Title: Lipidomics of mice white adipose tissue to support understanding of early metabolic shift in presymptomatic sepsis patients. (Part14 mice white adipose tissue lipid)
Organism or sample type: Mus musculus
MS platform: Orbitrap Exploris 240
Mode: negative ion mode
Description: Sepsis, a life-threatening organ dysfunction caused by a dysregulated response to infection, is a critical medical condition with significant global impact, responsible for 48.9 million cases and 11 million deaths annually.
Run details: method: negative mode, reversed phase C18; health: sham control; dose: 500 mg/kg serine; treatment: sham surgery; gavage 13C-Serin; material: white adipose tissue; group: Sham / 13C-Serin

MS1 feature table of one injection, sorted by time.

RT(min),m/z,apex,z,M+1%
14.44,299.044,6.7e5,-,-
14.44,1193.232,6.5e5,-,-
14.44,877.215,6.4e5,1,78
14.44,1025.251,6.4e5,1,83
14.44,1399.571,5.9e5,-,-
14.44,1359.188,3.9e5,-,-
14.44,1373.153,3.9e5,-,-
14.44,1481.204,3.2e5,-,-
14.44,894.155,3.2e5,-,-
14.44,339.200,2.9e5,-,-
14.44,206.997,2.7e5,-,-
14.44,995.079,2.6e5,-,-
14.44,349.093,2.5e5,2,69
14.44,1241.141,2.1e5,-,-
14.45,1463.332,1.6e6,1,131
14.45,1368.151,1.6e6,1,115
14.45,203.087,1.3e6,-,-
14.45,298.047,1.1e6,-,-
14.45,1443.238,5.2e5,-,-
14.45,310.931,5.0e5,-,-
14.45,203.074,4.8e5,-,-
14.45,1408.324,4.6e5,1,67
14.45,803.197,4.6e5,1,67
14.45,1427.114,4.3e5,-,-
14.45,1264.140,4.2e5,1,92
14.45,1494.262,3.6e5,1,101
14.45,953.233,3.4e5,-,-
14.45,349.343,3.3e5,-,-
14.45,1283.098,2.6e5,-,-
14.45,1430.333,2.2e5,-,-
14.46,1233.257,2.1e6,1,109
14.46,875.144,6.4e5,-,-
14.46,951.233,4.3e5,-,-
14.46,514.893,3.8e5,-,-
14.46,201.071,3.3e5,-,-
14.46,1432.113,2.9e5,-,-
14.46,294.953,2.5e5,-,-
14.46,1083.151,2.2e5,1,104
14.47,692.619,1.9e6,1,46
14.47,1477.206,1.3e6,1,102
14.47,1474.208,8.0e5,-,-
14.47,1484.235,7.3e5,1,117
14.47,1462.202,6.8e5,1,58
14.47,1342.263,5.9e5,1,65
14.48,1427.340,3.7e5,1,65
14.48,1497.264,2.9e5,1,74
14.48,1010.130,2.8e5,1,79
14.49,1489.230,5.0e5,-,-
14.49,1434.214,2.2e5,-,-
14.53,1361.208,8.5e5,-,-
14.53,1289.190,2.9e5,1,51
14.54,1285.193,1.2e6,1,84
14.54,1362.210,1.2e6,1,108
14.54,1283.194,8.8e5,1,102
14.54,1382.109,3.4e5,1,136
14.54,1374.081,3.3e5,1,79
14.55,1444.075,2.8e5,1,67
14.55,1426.167,2.4e5,-,-
14.55,1376.247,2.4e5,1,95
14.56,1314.205,4.3e5,1,63
14.56,1451.264,2.8e5,-,-
14.57,1163.164,7.0e5,1,51
14.57,1454.262,2.4e5,-,-
14.58,1342.189,1.3e6,1,90
14.58,1332.172,6.9e5,1,87
14.58,1116.211,6.8e5,-,-
14.58,1350.232,6.0e5,1,116
14.58,1089.126,4.5e5,-,-
14.58,1118.211,4.1e5,1,62
14.58,1360.264,3.4e5,-,-
14.58,1259.343,2.8e5,1,112
14.59,1331.305,7.0e5,1,123
14.59,1426.341,3.8e5,1,121
14.59,1330.175,3.5e5,1,102
14.59,1425.340,2.4e5,-,-
14.60,1025.162,8.9e5,1,91
14.60,1382.302,8.3e5,1,106
14.60,1381.305,6.0e5,-,-
14.60,1301.243,5.4e5,1,123
14.60,1340.191,5.1e5,1,133
14.61,1099.201,2.0e6,1,67
14.61,1097.201,1.7e6,1,104
14.61,1225.226,6.8e5,1,78
14.61,1223.228,4.7e5,1,113
14.65,680.620,9.7e5,1,50
14.66,670.591,2.4e5,-,-
14.66,1090.125,2.4e5,-,-
14.67,1486.354,2.3e6,1,117
14.67,241.056,1.8e6,-,-
14.67,387.097,1.1e6,1,27
14.67,298.046,8.5e5,-,-
14.67,952.235,7.4e5,1,67
14.67,1471.120,7.0e5,2,94
14.67,1100.274,6.4e5,1,76
14.67,299.044,6.2e5,-,-
14.67,1247.306,5.8e5,1,95
14.67,378.918,5.8e5,-,-
14.67,1469.610,4.3e5,1,128
14.67,1471.561,4.3e5,1,76
14.67,1484.342,4.3e5,1,43
